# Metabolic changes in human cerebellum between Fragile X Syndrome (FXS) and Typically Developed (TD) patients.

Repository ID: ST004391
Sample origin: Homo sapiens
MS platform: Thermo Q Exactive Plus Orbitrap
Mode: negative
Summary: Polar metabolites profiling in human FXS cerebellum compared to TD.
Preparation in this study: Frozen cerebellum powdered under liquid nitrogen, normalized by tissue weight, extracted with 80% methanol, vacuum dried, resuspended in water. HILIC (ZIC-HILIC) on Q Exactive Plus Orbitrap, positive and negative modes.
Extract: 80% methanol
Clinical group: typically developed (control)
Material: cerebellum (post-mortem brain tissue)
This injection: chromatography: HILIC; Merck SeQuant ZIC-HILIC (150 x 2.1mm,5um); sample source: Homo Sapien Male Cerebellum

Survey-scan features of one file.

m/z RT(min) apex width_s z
255.100 5.81 6.4e4 4 -
100.039 5.81 6.3e4 12 -
243.100 5.81 6.1e4 4 -
183.067 5.81 5.8e4 6 -
241.084 5.81 5.7e4 4 -
229.084 5.81 5.6e4 4 -
108.055 5.81 5.4e4 7 -
123.019 5.81 5.4e4 7 -
232.084 5.81 5.2e4 4 -
226.073 5.81 5.1e4 4 -
269.024 5.81 5.0e4 16 -
239.105 5.81 4.8e4 4 -
227.105 5.81 4.5e4 3 -
244.084 5.81 4.5e4 4 -
265.964 5.81 4.4e4 10 -
242.105 5.81 4.2e4 4 -
319.077 5.81 4.0e4 8 1
223.073 5.81 3.7e4 3 -
224.094 5.81 3.6e4 4 -
257.116 5.81 3.6e4 4 -
132.922 5.81 3.6e4 15 -
245.078 5.81 3.6e4 11 -
252.100 5.81 3.6e4 3 -
241.038 5.81 3.5e4 12 -
264.100 5.81 3.2e4 4 -
251.105 5.81 3.2e4 4 -
119.060 5.81 3.2e4 7 -
269.116 5.81 3.1e4 3 -
246.100 5.81 3.1e4 4 -
115.050 5.81 3.0e4 6 -
266.116 5.81 2.9e4 3 -
246.109 5.81 2.9e4 10 -
230.068 5.81 2.8e4 4 -
240.089 5.81 2.7e4 6 -
267.100 5.81 2.6e4 6 -
227.093 5.81 2.4e4 4 -
168.102 5.81 2.4e4 15 -
253.084 5.81 2.3e4 4 -
190.848 5.81 2.2e4 10 -
259.095 5.81 2.2e4 4 -
254.105 5.81 2.2e4 4 -
229.072 5.81 2.1e4 9 -
115.039 5.84 1.2e5 9 -
233.021 5.84 9.3e4 11 -
144.056 5.84 8.0e4 6 -
146.071 5.84 7.5e4 6 -
134.071 5.84 6.8e4 6 -
277.013 5.84 4.5e4 13 -
84.008 5.86 1.8e5 9 -
225.064 5.86 1.0e5 12 1
99.925 5.86 1.0e5 51 -
185.056 5.86 4.8e4 13 -
196.903 5.86 3.3e4 41 -
414.171 5.86 2.7e4 13 -
191.019 5.86 2.6e4 13 -
82.953 5.86 2.3e4 10 -
101.034 5.86 2.2e4 10 -
882.871 5.88 1.1e5 13 1
819.875 5.88 3.3e4 16 -
265.057 5.88 2.4e4 12 -
187.072 5.91 6.3e4 13 -
164.115 5.91 3.8e4 179 -
155.070 5.91 2.7e4 19 -
139.006 5.91 2.7e4 13 -
199.097 5.91 2.5e4 38 -
249.055 5.91 2.2e4 15 -
183.102 5.91 2.1e4 34 -
101.060 5.93 1.4e5 18 -
144.029 5.93 7.5e4 12 -
126.019 5.93 3.9e4 19 -
201.113 5.93 2.2e4 6 -
159.077 5.96 3.9e4 16 -
194.876 5.96 2.2e4 13 -
231.023 5.98 3.1e4 11 -
248.971 5.99 3.1e4 17 -
90.932 6.01 2.2e5 9 -
245.971 6.01 1.3e5 11 -
91.029 6.01 8.9e4 6 -
164.895 6.01 6.6e4 207 -
116.932 6.01 3.4e4 10 -
130.050 6.01 2.9e4 42 -
334.798 6.01 2.2e4 25 -
116.930 6.03 7.6e4 6 -
172.142 6.03 2.7e4 52 -
214.898 6.03 2.4e4 31 -
110.975 6.03 2.4e4 10 -
209.969 6.06 1.0e5 12 -
116.034 6.06 5.9e4 16 -
220.976 6.06 3.9e4 8 -
224.916 6.06 3.8e4 9 -
116.923 6.06 3.4e4 12 -
119.034 6.06 3.4e4 15 -
340.796 6.06 2.9e4 31 1
146.972 6.06 2.6e4 7 -
264.909 6.06 2.4e4 7 -
136.918 6.06 2.3e4 7 -
346.082 6.06 3.5e4 7 -
171.067 6.08 2.2e5 9 -
131.035 6.08 2.1e5 7 -
157.051 6.08 2.0e5 9 -
